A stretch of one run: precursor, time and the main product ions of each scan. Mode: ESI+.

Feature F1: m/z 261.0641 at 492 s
- ABUNDANT: 160.097 168.810 191.083 192.078 231.089 245.123 247.093 248.132 259.153

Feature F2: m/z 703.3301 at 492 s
- ABUNDANT: 158.964 164.055 226.951 257.183 346.242 479.276 543.291 591.387 658.055 701.461

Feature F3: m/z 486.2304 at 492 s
- ABUNDANT: 149.026 160.062 276.180 312.757 324.257 332.832 374.232 374.309 441.328 460.334

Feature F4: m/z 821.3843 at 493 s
- ABUNDANT: 131.884 133.087 137.107 158.968 205.087 226.945 243.114 463.187 618.909 819.590

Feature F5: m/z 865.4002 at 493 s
- ABUNDANT: 135.064 166.922 233.918 238.896 380.250 388.852 531.030 830.754 862.878 863.627

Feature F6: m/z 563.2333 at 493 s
- ABUNDANT: 158.966 226.954 282.283 299.325 413.298 429.327 494.279 505.984 561.047 561.395

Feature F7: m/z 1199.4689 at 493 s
- ABUNDANT: 158.961 175.961 219.177 226.950 340.996 430.920 471.231 681.450 922.592 1127.665

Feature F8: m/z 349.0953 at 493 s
- ABUNDANT: 113.955 135.110 173.080 177.061 188.777 216.005 243.098 332.008 347.217

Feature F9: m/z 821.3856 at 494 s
- ABUNDANT: 216.917 230.929 235.122 323.870 463.315 603.000 612.883 718.466 819.558 821.396

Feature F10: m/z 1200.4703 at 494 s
- ABUNDANT: 115.920 156.962 219.173 341.055 416.960 480.932 493.775 548.284 921.580 922.572

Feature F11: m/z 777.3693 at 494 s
- ABUNDANT: 116.089 197.978 239.922 265.107 446.956 461.330 533.266 775.529 775.576 775.672

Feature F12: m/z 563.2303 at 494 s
- ABUNDANT: 209.119 226.953 314.900 561.395
- LESS ABUNDANT: 184.889 203.031 224.950 369.213 451.246 528.314

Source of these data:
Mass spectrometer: maXis
Method: Bruker maXis qTOF, C18, positive ESI, data-dependent MS/MS
Run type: standard
Extract: methanol
Material: Cyclo(tryptophyltryptophyl)
Title: Pretwick Phytochemical Library (NIH)
